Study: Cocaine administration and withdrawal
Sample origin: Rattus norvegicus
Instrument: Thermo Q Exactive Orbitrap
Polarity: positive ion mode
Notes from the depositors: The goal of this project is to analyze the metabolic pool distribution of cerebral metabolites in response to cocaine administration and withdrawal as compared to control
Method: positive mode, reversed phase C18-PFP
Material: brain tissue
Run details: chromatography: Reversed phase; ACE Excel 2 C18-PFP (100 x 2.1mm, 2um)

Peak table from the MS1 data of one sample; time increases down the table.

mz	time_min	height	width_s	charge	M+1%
308.3	0.52	5.5e4	3	-	-
184.2	0.53	7.1e4	4	-	-
262.7	0.53	5.8e4	3	-	-
249.9	0.53	4.9e4	4	-	-
254.9	0.53	4.7e4	4	-	-
256.0	0.53	3.4e4	4	-	-
438.4	0.53	3.3e4	3	-	-
203.0	0.53	3.2e4	6	-	-
605.1	0.53	3.0e4	3	-	-
302.6	0.53	2.6e4	3	-	-
246.8	0.54	1.1e5	4	-	-
194.9	0.54	7.4e4	4	-	-
402.6	0.54	6.9e4	3	1	34
134.1	0.54	5.9e4	4	-	-
414.3	0.54	4.8e4	2	-	-
437.3	0.54	3.4e4	3	-	-
480.3	0.54	3.2e4	5	-	-
472.8	0.54	3.0e4	2	-	-
286.1	0.54	2.6e4	3	-	-
136.4	0.54	1.0e5	5	-	-
265.1	0.54	7.2e4	3	-	-
120.3	0.54	6.1e4	3	-	-
247.8	0.54	4.8e4	3	-	-
306.7	0.54	4.4e4	4	-	-
514.7	0.54	4.0e4	3	-	-
445.1	0.54	3.7e4	4	-	-
361.0	0.54	3.4e4	2	-	-
253.0	0.54	2.9e4	4	-	-
368.4	0.54	2.7e4	3	-	-
551.0	0.54	2.6e4	3	-	-
194.7	0.55	1.1e5	3	-	-
248.8	0.55	7.3e4	4	-	-
348.3	0.55	6.3e4	2	1	24
515.2	0.55	4.9e4	3	-	-
332.6	0.55	4.6e4	3	-	-
766.7	0.55	3.7e4	1	-	-
428.2	0.55	3.2e4	3	-	-
568.0	0.55	3.0e4	3	-	-
256.9	0.55	3.0e4	4	-	-
446.2	0.55	2.9e4	3	-	-
252.3	0.55	2.9e4	3	-	-
628.1	0.55	2.9e4	5	-	-
417.4	0.55	2.9e4	2	-	-
212.5	0.55	2.7e4	2	-	-
288.8	0.55	2.7e4	4	-	-
184.8	0.56	9.9e4	3	-	-
251.1	0.56	8.1e4	4	-	-
304.8	0.56	7.5e4	3	-	-
516.0	0.56	4.5e4	4	-	-
231.0	0.56	3.7e4	4	-	-
286.7	0.56	3.5e4	4	-	-
527.9	0.56	3.2e4	6	-	-
416.3	0.56	3.1e4	4	-	-
333.7	0.56	2.9e4	2	-	-
570.7	0.56	2.6e4	3	-	-
400.4	0.56	8.0e4	4	-	-
161.1	0.56	6.2e4	5	-	-
303.3	0.56	3.5e4	4	-	-
414.9	0.56	3.5e4	2	-	-
423.2	0.56	3.4e4	3	-	-
559.0	0.56	3.1e4	3	-	-
525.6	0.56	3.0e4	2	-	-
424.9	0.56	2.8e4	4	-	-
86.4	0.56	2.7e4	4	-	-
541.9	0.56	2.6e4	4	-	-
300.9	0.57	3.3e4	2	-	-
173.1	0.58	3.8e4	3	-	-
298.2	0.58	3.3e4	4	-	-
372.8	0.59	3.2e4	2	-	-
388.8	0.59	2.6e4	4	-	-
776.1	0.59	2.6e4	5	1	65
663.9	0.59	3.1e4	2	-	-
589.0	0.59	2.8e4	4	-	-
564.8	0.60	4.8e4	3	-	-
782.7	0.60	4.8e4	3	-	-
746.5	0.60	4.4e4	4	-	-
374.8	0.60	4.0e4	2	-	-
694.9	0.60	2.9e4	6	-	-
971.1	0.60	2.9e4	3	-	-
379.0	0.60	2.8e4	3	-	-
226.2	0.60	2.7e4	2	-	-
562.6	0.60	1.1e5	3	1	36
698.6	0.60	7.7e4	3	-	-
662.6	0.60	6.8e4	5	-	-
209.1	0.60	6.7e4	3	-	-
394.7	0.60	6.6e4	2	-	-
310.9	0.60	6.5e4	3	-	-
496.8	0.60	5.2e4	3	-	-
526.7	0.60	5.1e4	4	-	-
596.6	0.60	4.7e4	4	-	-
435.9	0.60	4.4e4	3	-	-
682.7	0.60	3.9e4	2	-	-
503.7	0.60	3.8e4	4	-	-
750.5	0.60	3.8e4	2	-	-
655.8	0.60	3.7e4	3	-	-
261.0	0.60	3.5e4	5	-	-
360.8	0.60	3.4e4	2	-	-
785.9	0.60	3.2e4	3	-	-
551.9	0.60	3.1e4	5	-	-
478.7	0.61	1.1e5	2	-	-
